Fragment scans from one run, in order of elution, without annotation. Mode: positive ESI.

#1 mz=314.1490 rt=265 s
142.127, 9% / 184.118, 10% / 212.113, 15% / 268.105, 100% / 286.116, 10% / 314.147, 1%

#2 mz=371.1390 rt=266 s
106.068, 9% / 120.085, 1% / 136.080, 1% / 148.080, 24% / 166.091, 100% / 200.044, 1%
228.039, 2% / 273.168, 4% / 291.179, 14%

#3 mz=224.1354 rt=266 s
53.040, 2% / 58.067, 15% / 60.083, 6% / 71.051, 3% / 77.041, 3% / 79.057, 21%
91.057, 18% / 93.073, 66% / 95.052, 4% / 103.057, 2% / 105.048, 3% / 107.898, 1%
113.967, 4% / 119.053, 9% / 120.091, 1% / 121.068, 21% / 124.837, 1% / 126.026, 3%
155.979, 4% / 159.974, 2% / 165.060, 34% / 224.135, 100%

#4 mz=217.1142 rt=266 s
55.056, 29% / 59.051, 3% / 78.972, 3% / 83.052, 51% / 85.068, 4% / 87.047, 6%
89.026, 5% / 89.062, 15% / 95.088, 5% / 101.063, 24% / 111.047, 97% / 113.063, 5%
121.105, 4% / 125.100, 4% / 127.079, 10% / 129.059, 16% / 155.075, 100% / 173.086, 77%
174.159, 4% / 175.046, 4% / 192.939, 4% / 199.103, 15% / 217.113, 78%

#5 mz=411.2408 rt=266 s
85.915, 5% / 107.052, 14% / 120.085, 5% / 122.100, 8% / 138.096, 20% / 180.108, 100%
266.005, 5% / 274.153, 9% / 305.195, 11%

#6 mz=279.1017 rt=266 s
65.041, 1% / 67.056, 2% / 78.062, 1% / 91.057, 4% / 92.052, 4% / 97.068, 3%
99.886, 2% / 105.073, 2% / 108.048, 9% / 117.074, 3% / 124.091, 10% / 149.028, 54%
156.016, 5% / 167.038, 2% / 173.057, 4% / 186.059, 2% / 201.052, 20% / 204.050, 9%
215.135, 2% / 216.138, 4% / 219.063, 34% / 261.156, 4% / 279.102, 100%

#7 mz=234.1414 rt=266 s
51.072, 2% / 55.056, 8% / 83.052, 14% / 83.056, 2% / 89.062, 8% / 101.063, 11%
111.048, 41% / 129.058, 4% / 155.075, 45% / 173.086, 43% / 182.177, 3% / 199.103, 9%
217.114, 100%

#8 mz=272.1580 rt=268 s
57.072, 2% / 79.056, 2% / 81.072, 3% / 93.073, 2% / 101.063, 2% / 108.061, 2%
109.068, 10% / 111.048, 100% / 121.105, 15% / 123.048, 2% / 123.084, 4% / 123.121, 10%
127.080, 2% / 139.116, 14% / 145.091, 2% / 145.106, 3% / 149.101, 4% / 167.112, 47%
173.102, 4% / 191.113, 4% / 198.098, 2% / 201.097, 2% / 209.123, 18% / 219.109, 5%
237.119, 8% / 255.130, 44% / 272.159, 5%

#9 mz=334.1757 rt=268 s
79.057, 4% / 81.072, 3% / 95.052, 2% / 97.068, 5% / 105.073, 7% / 107.052, 57%
109.068, 2% / 111.084, 3% / 115.079, 2% / 117.074, 2% / 123.084, 2% / 133.069, 61%
145.069, 31% / 153.096, 2% / 159.085, 4% / 161.064, 12% / 164.964, 2% / 169.091, 2%
179.076, 10% / 185.067, 2% / 187.081, 19% / 205.092, 17% / 213.119, 2% / 221.104, 2%
239.114, 7% / 263.114, 13% / 281.126, 100% / 299.136, 2%

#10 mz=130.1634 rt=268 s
52.071, 1% / 53.896, 1% / 57.072, 12% / 71.932, 3% / 74.026, 13% / 74.099, 10%
78.001, 6% / 84.047, 4% / 84.083, 5% / 86.099, 3% / 87.007, 17% / 88.115, 51%
89.943, 3% / 102.095, 2% / 107.954, 3% / 113.967, 3% / 114.041, 2% / 130.163, 100%

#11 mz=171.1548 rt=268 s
55.056, 35% / 69.072, 10% / 71.931, 8% / 72.047, 100% / 75.983, 3% / 79.057, 3%
83.088, 43% / 89.074, 88% / 89.943, 17% / 93.073, 18% / 107.089, 12% / 107.954, 8%
108.973, 3% / 111.084, 44% / 125.100, 31% / 130.971, 14% / 148.981, 27% / 153.096, 6%
171.154, 86%

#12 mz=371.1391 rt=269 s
106.068, 8% / 107.076, 1% / 126.095, 1% / 148.080, 23% / 166.091, 100% / 168.107, 1%
200.044, 1% / 228.040, 2% / 273.167, 5% / 291.179, 15%

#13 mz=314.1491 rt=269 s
184.117, 10% / 212.114, 14% / 268.105, 100% / 279.131, 1% / 286.116, 9% / 314.148, 2%

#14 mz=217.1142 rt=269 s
55.056, 28% / 59.051, 5% / 66.071, 3% / 67.056, 4% / 69.072, 4% / 72.083, 3%
79.056, 4% / 80.882, 3% / 83.052, 52% / 85.067, 4% / 87.047, 4% / 89.062, 19%
91.002, 3% / 93.073, 4% / 95.088, 10% / 101.063, 24% / 111.048, 98% / 111.083, 4%
113.063, 8% / 121.105, 3% / 127.079, 10% / 129.058, 17% / 139.116, 7% / 155.075, 99%
157.127, 4% / 173.086, 93% / 199.102, 15% / 217.114, 100%

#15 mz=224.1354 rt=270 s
53.041, 1% / 56.944, 2% / 58.067, 12% / 60.083, 8% / 77.041, 2% / 79.057, 22%
91.057, 16% / 93.073, 68% / 95.052, 6% / 103.057, 2% / 105.048, 3% / 113.967, 3%
119.053, 8% / 121.068, 18% / 132.080, 1% / 141.963, 2% / 143.876, 2% / 155.980, 3%
159.974, 2% / 165.060, 35% / 177.962, 2% / 200.976, 2% / 224.135, 100%

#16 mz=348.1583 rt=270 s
55.056, 22% / 59.051, 13% / 67.056, 5% / 69.036, 11% / 76.024, 18% / 83.052, 42%
101.063, 61% / 105.004, 7% / 107.052, 14% / 107.088, 5% / 109.068, 7% / 109.104, 6%
121.105, 5% / 122.031, 81% / 123.084, 5% / 129.059, 76% / 130.054, 5% / 137.100, 5%
139.116, 40% / 164.042, 37% / 167.112, 100% / 169.091, 7% / 185.123, 33% / 205.165, 5%
223.176, 9% / 225.099, 10% / 242.111, 8% / 285.121, 12%

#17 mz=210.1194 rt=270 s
55.056, 3% / 67.056, 5% / 79.057, 3% / 81.072, 3% / 89.045, 3% / 95.088, 16%
96.084, 10% / 107.025, 2% / 110.063, 6% / 122.100, 4% / 123.084, 10% / 123.929, 3%
124.080, 100% / 164.112, 17% / 165.096, 7% / 167.100, 5% / 192.108, 15% / 210.119, 47%

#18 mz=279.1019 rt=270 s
54.975, 2% / 55.907, 1% / 57.072, 3% / 81.072, 2% / 86.099, 2% / 92.052, 6%
97.068, 2% / 105.073, 2% / 108.048, 6% / 117.074, 2% / 121.032, 4% / 124.091, 10%
149.028, 50% / 151.117, 2% / 156.016, 5% / 173.057, 5% / 201.053, 22% / 204.050, 10%
219.064, 29% / 257.143, 2% / 279.101, 100%

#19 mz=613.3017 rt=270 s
55.056, 7% / 70.067, 10% / 91.057, 8% / 105.073, 8% / 107.089, 7% / 108.015, 6%
109.104, 6% / 126.026, 67% / 157.105, 8% / 159.121, 10% / 169.107, 6% / 171.123, 8%
183.122, 12% / 185.138, 9% / 199.154, 11% / 208.071, 8% / 209.139, 23% / 213.171, 11%
227.149, 15% / 227.186, 7% / 241.203, 7% / 319.252, 17% / 337.262, 29% / 412.059, 6%
462.281, 100% / 480.292, 46% / 498.305, 45% / 516.312, 20%

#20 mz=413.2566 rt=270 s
55.056, 5% / 62.907, 2% / 62.918, 2% / 83.088, 8% / 97.031, 7% / 107.053, 29%
108.084, 5% / 113.027, 16% / 122.100, 76% / 125.027, 20% / 126.095, 8% / 144.117, 2%
148.095, 2% / 153.023, 24% / 164.112, 13% / 165.024, 19% / 182.123, 100% / 183.035, 4%
236.187, 3% / 247.188, 20% / 259.034, 2% / 271.068, 10% / 277.043, 52% / 289.198, 4%
307.211, 79% / 353.820, 3% / 395.088, 9% / 413.257, 14%

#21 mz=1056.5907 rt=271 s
70.067, 100% / 72.083, 19% / 84.047, 7% / 86.099, 21% / 87.058, 2% / 102.058, 9%
127.090, 27% / 132.106, 4% / 141.106, 4% / 155.086, 59% / 159.081, 3% / 169.103, 4%
185.170, 4% / 186.130, 9% / 187.077, 4% / 197.135, 7% / 213.166, 2% / 215.145, 2%
229.125, 2% / 243.141, 4% / 256.136, 6% / 284.133, 42% / 300.166, 2% / 369.224, 9%
383.203, 2% / 397.219, 8% / 496.291, 3% / 843.469, 9%

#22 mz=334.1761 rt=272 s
79.057, 2% / 91.057, 2% / 93.073, 2% / 95.089, 3% / 97.068, 6% / 99.047, 5%
101.063, 3% / 105.073, 4% / 107.052, 46% / 107.089, 3% / 109.068, 4% / 111.084, 3%
113.063, 2% / 115.079, 2% / 121.105, 2% / 123.084, 4% / 133.069, 47% / 145.069, 17%
159.085, 3% / 161.065, 11% / 179.076, 4% / 187.082, 15% / 194.143, 2% / 205.092, 8%
239.114, 5% / 263.115, 11% / 281.126, 100% / 299.133, 2%

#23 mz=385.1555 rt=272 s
81.072, 1% / 96.084, 5% / 107.052, 1% / 110.100, 1% / 120.085, 6% / 121.092, 3%
124.080, 25% / 134.101, 1% / 136.116, 3% / 138.096, 8% / 162.097, 3% / 180.107, 100%
303.180, 38%

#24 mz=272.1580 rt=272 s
51.965, 2% / 81.072, 8% / 105.073, 3% / 107.011, 2% / 109.068, 13% / 111.048, 100%
121.105, 15% / 123.121, 15% / 139.116, 14% / 149.101, 5% / 167.112, 55% / 173.101, 5%
191.112, 8% / 201.098, 3% / 209.124, 15% / 210.826, 2% / 212.112, 3% / 219.109, 7%
237.119, 8% / 247.174, 3% / 255.131, 45% / 272.162, 4%

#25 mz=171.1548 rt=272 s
55.056, 25% / 69.072, 5% / 71.932, 4% / 72.047, 98% / 79.057, 6% / 81.072, 4%
83.088, 30% / 89.074, 88% / 89.943, 12% / 93.073, 10% / 107.089, 6% / 107.954, 7%
111.084, 26% / 125.100, 15% / 130.971, 14% / 148.982, 24% / 153.096, 4% / 161.186, 3%
171.154, 100%

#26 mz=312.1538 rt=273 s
83.052, 3% / 95.052, 9% / 95.089, 5% / 96.084, 12% / 106.068, 3% / 110.063, 8%
111.048, 3% / 121.032, 8% / 124.080, 100% / 129.841, 3% / 130.069, 3% / 131.072, 3%
135.085, 4% / 138.096, 25% / 139.043, 7% / 149.064, 3% / 166.092, 18% / 178.128, 4%
206.124, 7% / 231.109, 4% / 234.119, 10% / 248.136, 3% / 276.132, 9% / 277.079, 4%
294.144, 23% / 295.125, 6% / 312.153, 30%

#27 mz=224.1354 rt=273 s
58.067, 18% / 60.083, 10% / 62.921, 1% / 72.939, 2% / 77.041, 3% / 79.057, 24%
91.057, 18% / 93.073, 73% / 95.052, 5% / 103.058, 3% / 105.048, 4% / 113.967, 5%
119.053, 7% / 121.069, 27% / 141.963, 3% / 155.980, 4% / 159.974, 4% / 165.060, 38%
200.979, 3% / 224.135, 100%

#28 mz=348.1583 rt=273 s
55.056, 18% / 59.051, 14% / 76.024, 18% / 81.072, 7% / 83.052, 40% / 91.057, 5%
97.068, 7% / 101.063, 53% / 107.052, 12% / 109.068, 8% / 122.031, 55% / 123.084, 8%
129.059, 55% / 139.116, 38% / 145.070, 6% / 146.032, 6% / 164.042, 39% / 167.112, 76%
169.091, 6% / 185.123, 31% / 207.087, 7% / 221.102, 14% / 225.098, 19% / 249.098, 27%
267.109, 48% / 295.075, 9% / 295.105, 100% / 313.117, 18%

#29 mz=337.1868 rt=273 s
81.072, 4% / 86.063, 5% / 96.084, 3% / 97.068, 6% / 99.047, 3% / 101.063, 4%
115.079, 4% / 123.084, 7% / 123.999, 2% / 124.079, 17% / 136.080, 49% / 164.076, 100%
171.221, 2% / 182.087, 86%

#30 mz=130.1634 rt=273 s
57.072, 9% / 71.051, 2% / 71.932, 2% / 74.026, 16% / 74.099, 10% / 78.001, 6%
84.047, 3% / 84.083, 4% / 87.007, 15% / 88.115, 47% / 89.943, 3% / 96.013, 2%
102.094, 2% / 113.967, 5% / 130.163, 100%

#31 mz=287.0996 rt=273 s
67.020, 6% / 67.056, 8% / 81.073, 8% / 91.057, 17% / 95.088, 11% / 96.992, 6%
97.068, 10% / 107.052, 23% / 108.048, 7% / 119.053, 24% / 121.068, 40% / 122.072, 21%
138.095, 12% / 147.049, 42% / 167.039, 100% / 251.171, 8% / 287.099, 97%

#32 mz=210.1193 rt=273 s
67.057, 2% / 79.057, 2% / 95.089, 9% / 96.084, 8% / 110.064, 6% / 111.071, 3%
122.072, 2% / 122.100, 5% / 123.084, 8% / 124.080, 100% / 125.088, 2% / 137.100, 4%
138.096, 4% / 139.103, 3% / 140.112, 3% / 150.068, 2% / 150.096, 2% / 152.075, 3%
160.911, 2% / 164.112, 17% / 165.096, 6% / 167.099, 6% / 168.107, 4% / 192.108, 9%
210.119, 42%

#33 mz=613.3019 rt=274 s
81.073, 6% / 93.073, 10% / 107.089, 9% / 109.105, 8% / 119.089, 8% / 121.105, 7%
126.026, 56% / 133.105, 10% / 143.090, 7% / 145.106, 17% / 147.121, 8% / 159.122, 8%
171.122, 6% / 199.155, 10% / 208.070, 10% / 209.139, 20% / 211.155, 6% / 213.170, 9%
227.149, 14% / 227.186, 8% / 241.203, 8% / 295.251, 6% / 319.252, 18% / 337.263, 41%
462.281, 100% / 480.293, 59% / 498.304, 52% / 516.314, 19%

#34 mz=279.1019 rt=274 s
57.072, 2% / 69.036, 2% / 91.057, 3% / 92.052, 7% / 97.068, 3% / 105.073, 2%
108.048, 9% / 117.073, 2% / 124.091, 10% / 149.028, 55% / 156.016, 3% / 173.057, 8%
201.052, 21% / 204.050, 12% / 219.063, 33% / 279.101, 100%

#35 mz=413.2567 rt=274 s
55.020, 5% / 55.056, 5% / 62.910, 5% / 72.083, 7% / 81.072, 5% / 83.088, 13%
97.031, 8% / 107.052, 25% / 108.084, 7% / 113.027, 7% / 120.084, 11% / 122.100, 79%
125.027, 9% / 129.886, 5% / 164.112, 11% / 165.023, 7% / 182.123, 100% / 247.187, 25%
277.044, 13% / 287.116, 11% / 288.116, 8% / 289.200, 8% / 307.211, 70% / 413.255, 23%

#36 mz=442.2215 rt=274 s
57.035, 1% / 91.057, 3% / 97.031, 4% / 102.095, 1% / 119.053, 10% / 147.049, 100%
148.052, 1% / 165.060, 2% / 254.059, 1% / 309.106, 16% / 399.802, 1%

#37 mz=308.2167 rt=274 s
69.072, 7% / 91.057, 12% / 119.053, 18% / 126.025, 18% / 147.049, 100% / 246.298, 7%

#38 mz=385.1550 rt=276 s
96.084, 3% / 110.100, 1% / 120.084, 6% / 121.092, 3% / 124.080, 26% / 134.100, 2%
136.116, 2% / 138.096, 8% / 162.096, 3% / 180.107, 100% / 303.179, 36%

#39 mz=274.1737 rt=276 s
81.072, 7% / 95.088, 10% / 101.063, 56% / 105.073, 6% / 107.089, 9% / 109.068, 18%
109.104, 10% / 111.047, 53% / 111.084, 62% / 113.063, 85% / 119.089, 13% / 123.084, 7%
123.120, 13% / 133.105, 6% / 147.121, 18% / 151.116, 33% / 165.133, 8% / 169.128, 18%
175.118, 30% / 183.143, 7% / 193.128, 70% / 203.113, 10% / 211.139, 41% / 221.124, 43%
239.135, 100% / 239.157, 7% / 257.146, 50% / 274.173, 21%

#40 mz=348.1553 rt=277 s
81.073, 4% / 93.073, 3% / 105.073, 2% / 107.052, 9% / 109.068, 5% / 111.047, 3%
121.105, 2% / 122.143, 2% / 123.084, 3% / 125.065, 3% / 136.066, 9% / 137.064, 2%
167.092, 2% / 169.092, 5% / 173.065, 3% / 179.091, 3% / 207.087, 5% / 213.156, 2%
221.103, 13% / 225.098, 10% / 242.111, 4% / 249.098, 18% / 267.109, 37% / 277.095, 5%
285.119, 3% / 295.105, 100% / 313.116, 18%

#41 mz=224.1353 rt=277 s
53.041, 2% / 56.929, 1% / 58.067, 15% / 59.051, 7% / 60.083, 10% / 71.051, 3%
73.067, 15% / 77.041, 4% / 79.057, 22% / 91.057, 19% / 93.073, 73% / 95.052, 4%
96.940, 2% / 97.972, 1% / 103.057, 2% / 105.048, 2% / 113.967, 5% / 119.053, 8%
121.068, 25% / 126.026, 4% / 131.110, 2% / 131.978, 2% / 141.963, 3% / 155.980, 3%
159.974, 3% / 165.060, 39% / 200.979, 3% / 224.135, 100%

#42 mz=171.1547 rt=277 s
55.056, 33% / 69.072, 7% / 72.047, 100% / 83.088, 46% / 89.074, 94% / 89.943, 14%
93.073, 9% / 97.104, 4% / 107.089, 6% / 107.954, 10% / 111.047, 5% / 111.084, 25%
125.100, 16% / 125.965, 4% / 129.105, 3% / 130.971, 21% / 148.981, 24% / 153.096, 7%
153.892, 3% / 171.154, 88%

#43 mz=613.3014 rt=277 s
67.057, 6% / 79.057, 7% / 81.072, 10% / 93.073, 9% / 95.088, 9% / 105.073, 9%
119.090, 11% / 126.026, 66% / 133.105, 8% / 145.106, 7% / 157.106, 13% / 159.122, 12%
171.121, 6% / 185.138, 8% / 187.153, 6% / 199.155, 12% / 208.070, 13% / 209.139, 24%
213.170, 8% / 227.150, 13% / 227.185, 10% / 241.202, 7% / 319.251, 17% / 337.263, 34%
462.281, 100% / 480.292, 48% / 498.304, 42% / 516.312, 16%

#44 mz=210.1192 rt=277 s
67.056, 3% / 79.057, 3% / 81.060, 2% / 81.072, 2% / 93.073, 2% / 95.052, 2%
95.088, 11% / 96.084, 10% / 105.073, 2% / 106.044, 2% / 110.064, 4% / 122.100, 5%
123.084, 9% / 124.080, 100% / 125.088, 2% / 137.100, 3% / 138.095, 4% / 140.111, 5%
150.068, 2% / 150.096, 2% / 152.075, 2% / 164.112, 19% / 165.096, 8% / 167.099, 3%
168.107, 4% / 192.108, 13% / 206.129, 2% / 210.119, 41%

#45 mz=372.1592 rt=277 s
67.056, 3% / 69.072, 2% / 81.072, 2% / 95.088, 6% / 105.073, 1% / 108.015, 1%
109.068, 2% / 123.084, 8% / 126.026, 11% / 137.100, 1% / 151.080, 100% / 166.091, 1%
167.095, 1% / 203.113, 2% / 222.086, 4% / 229.129, 4% / 234.087, 5% / 247.140, 13%
372.158, 12%

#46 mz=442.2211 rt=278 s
69.036, 2% / 85.031, 2% / 91.057, 3% / 97.032, 3% / 119.053, 11% / 127.043, 1%
147.049, 100% / 165.060, 3% / 291.095, 2% / 309.106, 20% / 309.142, 1%

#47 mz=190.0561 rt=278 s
116.053, 12% / 144.049, 16% / 162.060, 100% / 175.207, 1% / 190.056, 60%

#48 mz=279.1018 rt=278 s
84.083, 2% / 91.057, 3% / 92.052, 7% / 95.088, 2% / 105.073, 2% / 108.048, 7%
117.074, 3% / 121.032, 3% / 124.090, 9% / 129.074, 3% / 149.028, 55% / 156.017, 5%
171.041, 2% / 173.057, 4% / 201.053, 29% / 204.050, 13% / 219.064, 33% / 233.140, 2%
279.102, 100%

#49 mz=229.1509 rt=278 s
55.020, 6% / 55.056, 5% / 67.056, 19% / 69.072, 10% / 79.057, 10% / 81.072, 48%
83.051, 5% / 91.057, 25% / 93.073, 8% / 95.052, 5% / 95.088, 9% / 97.068, 13%
105.073, 29% / 107.089, 10% / 109.068, 11% / 109.104, 4% / 119.089, 27% / 121.105, 16%
123.121, 25% / 129.074, 8% / 133.105, 8% / 147.121, 87% / 157.106, 19% / 165.132, 37%
175.117, 21% / 193.128, 12% / 211.139, 5% / 229.150, 100%

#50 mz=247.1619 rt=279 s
55.056, 4% / 67.056, 13% / 69.072, 4% / 79.057, 9% / 81.072, 32% / 83.051, 3%
83.088, 3% / 91.057, 14% / 93.073, 8% / 95.052, 5% / 95.089, 5% / 97.068, 8%
105.073, 20% / 107.089, 5% / 109.068, 6% / 119.089, 17% / 121.105, 11% / 123.121, 15%
129.074, 6% / 131.090, 3% / 133.105, 6% / 147.121, 57% / 157.106, 12% / 165.133, 19%
175.117, 16% / 193.128, 11% / 211.139, 5% / 229.150, 100%

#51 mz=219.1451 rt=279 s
83.052, 3% / 94.076, 2% / 105.073, 4% / 107.052, 9% / 109.069, 3% / 121.068, 17%
131.089, 6% / 135.048, 12% / 135.084, 5% / 145.105, 3% / 149.065, 17% / 149.100, 13%
162.072, 3% / 163.081, 18% / 164.088, 36% / 173.138, 3% / 177.096, 100% / 191.113, 6%
202.846, 3% / 203.149, 3% / 216.818, 3% / 219.145, 84%

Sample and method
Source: Mus musculus
MS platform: Q Exactive
Title: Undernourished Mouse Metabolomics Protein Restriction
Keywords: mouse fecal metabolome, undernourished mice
